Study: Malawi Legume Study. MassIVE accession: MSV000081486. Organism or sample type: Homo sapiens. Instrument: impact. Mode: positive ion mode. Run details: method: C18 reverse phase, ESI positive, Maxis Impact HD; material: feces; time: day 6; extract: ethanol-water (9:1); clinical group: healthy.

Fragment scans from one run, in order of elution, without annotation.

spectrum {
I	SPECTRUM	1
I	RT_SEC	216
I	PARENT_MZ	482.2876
# mz,abundance (%)
89.061,92
124.084,9
133.089,100
144.079,53
166.094,68
175.093,9
177.116,56
188.107,45
199.129,10
210.121,36
221.142,19
232.135,30
235.796,10
251.086,11
254.149,17
265.163,9
276.161,12
476.949,9
}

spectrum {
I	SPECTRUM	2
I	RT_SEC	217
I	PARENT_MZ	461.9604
# mz,abundance (%)
80.056,20
87.046,10
89.061,88
102.069,28
111.075,6
124.083,33
131.072,5
133.089,100
134.092,7
146.096,21
155.102,36
164.108,7
168.110,8
177.116,64
199.130,14
221.142,18
243.158,5
}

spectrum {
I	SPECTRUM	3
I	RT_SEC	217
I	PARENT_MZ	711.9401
# mz,abundance (%)
87.044,3
89.062,33
90.064,2
117.095,3
131.073,4
133.088,33
134.092,3
144.080,5
155.104,3
166.094,6
175.101,4
177.115,23
188.112,2
199.129,2
210.122,2
221.143,7
232.134,2
254.149,3
265.169,5
276.159,3
283.183,2
309.198,2
375.206,2
700.950,14
701.453,12
701.954,7
703.425,18
703.929,13
704.430,8
709.463,41
709.966,25
711.941,100
}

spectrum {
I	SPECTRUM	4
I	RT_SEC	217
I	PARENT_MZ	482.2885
# mz,abundance (%)
80.056,10
87.046,13
89.061,100
102.069,13
124.083,14
133.088,99
144.080,56
146.097,9
155.102,16
166.094,52
177.116,62
188.108,50
199.130,15
207.060,8
210.122,34
219.116,8
221.143,26
232.134,23
235.798,11
251.085,7
254.148,21
265.166,8
476.953,8
}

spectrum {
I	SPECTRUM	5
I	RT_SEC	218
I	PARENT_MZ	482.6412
# mz,abundance (%)
80.056,15
87.045,10
89.061,88
90.064,5
102.070,21
107.072,5
124.083,21
131.072,5
133.088,100
134.092,7
144.080,19
146.097,14
155.102,22
166.093,24
168.108,8
175.097,4
177.115,64
178.120,5
188.107,24
199.130,16
210.121,11
221.143,20
232.136,10
243.156,7
254.148,4
265.168,6
283.184,5
}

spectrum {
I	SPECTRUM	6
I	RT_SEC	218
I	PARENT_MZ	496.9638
# mz,abundance (%)
87.046,9
89.061,95
133.088,100
144.080,53
166.094,62
177.116,55
188.107,55
199.128,11
207.058,8
210.121,44
221.123,15
221.142,19
232.135,37
235.799,14
254.148,26
265.154,14
276.160,9
491.291,16
}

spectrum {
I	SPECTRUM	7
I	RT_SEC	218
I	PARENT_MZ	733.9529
# mz,abundance (%)
87.045,3
89.062,32
124.083,2
131.071,2
133.088,31
134.091,3
144.080,9
166.094,8
177.116,22
188.109,3
210.120,2
221.143,6
232.132,3
254.144,2
265.171,2
276.164,2
657.384,2
722.961,13
723.466,12
723.968,7
725.441,17
725.946,15
726.446,7
726.944,2
731.477,42
731.976,22
733.952,100
}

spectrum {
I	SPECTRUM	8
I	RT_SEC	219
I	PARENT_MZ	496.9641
# mz,abundance (%)
80.056,8
87.046,12
89.061,100
102.069,18
117.094,6
124.083,13
131.072,6
133.088,93
134.091,6
144.080,36
146.096,8
155.102,17
166.094,40
168.111,6
177.116,66
188.106,38
199.130,13
210.121,37
221.143,24
232.136,16
235.797,7
243.156,10
254.147,13
265.170,7
276.163,8
491.292,8
}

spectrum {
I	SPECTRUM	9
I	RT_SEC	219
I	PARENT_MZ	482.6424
# mz,abundance (%)
80.056,14
87.046,10
89.061,90
90.064,4
102.070,26
124.083,23
133.088,100
134.091,5
144.079,23
146.097,12
155.102,22
164.109,4
166.094,15
168.110,6
175.099,5
177.115,52
188.107,18
199.129,18
210.122,9
221.141,18
232.132,7
243.157,4
265.168,4
437.246,5
}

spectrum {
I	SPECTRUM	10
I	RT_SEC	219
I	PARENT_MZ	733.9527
# mz,abundance (%)
80.055,4
87.046,11
89.061,50
90.064,3
102.070,5
117.093,4
124.083,12
131.071,4
133.088,71
134.091,7
144.078,6
146.097,3
155.103,4
166.094,10
175.098,6
177.116,34
188.105,5
199.129,10
221.143,23
243.156,11
265.170,9
283.178,3
287.187,5
309.195,5
327.207,4
397.250,4
722.967,10
723.463,14
723.962,6
725.442,17
725.950,11
726.441,7
731.474,39
731.978,28
733.954,100
}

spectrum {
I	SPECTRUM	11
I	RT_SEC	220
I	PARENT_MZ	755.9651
# mz,abundance (%)
80.055,2
87.046,5
89.061,25
102.070,3
117.092,2
124.082,3
133.088,34
134.093,3
144.079,10
166.094,5
177.115,18
188.104,3
221.142,7
232.134,3
265.174,3
276.161,3
287.149,2
295.701,2
298.174,3
327.206,2
744.974,14
745.477,10
745.972,6
747.454,13
747.956,14
748.459,7
748.961,2
753.488,49
753.989,32
755.966,100
}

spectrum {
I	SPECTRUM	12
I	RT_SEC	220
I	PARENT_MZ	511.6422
# mz,abundance (%)
80.056,11
87.046,13
89.061,89
90.064,4
102.069,19
117.091,5
124.083,21
133.088,100
134.091,7
144.080,26
146.096,16
155.102,19
164.106,4
166.093,31
168.111,7
175.099,6
177.115,62
188.107,29
199.129,19
210.120,17
221.141,30
232.132,12
243.156,10
254.148,10
265.169,8
276.160,4
}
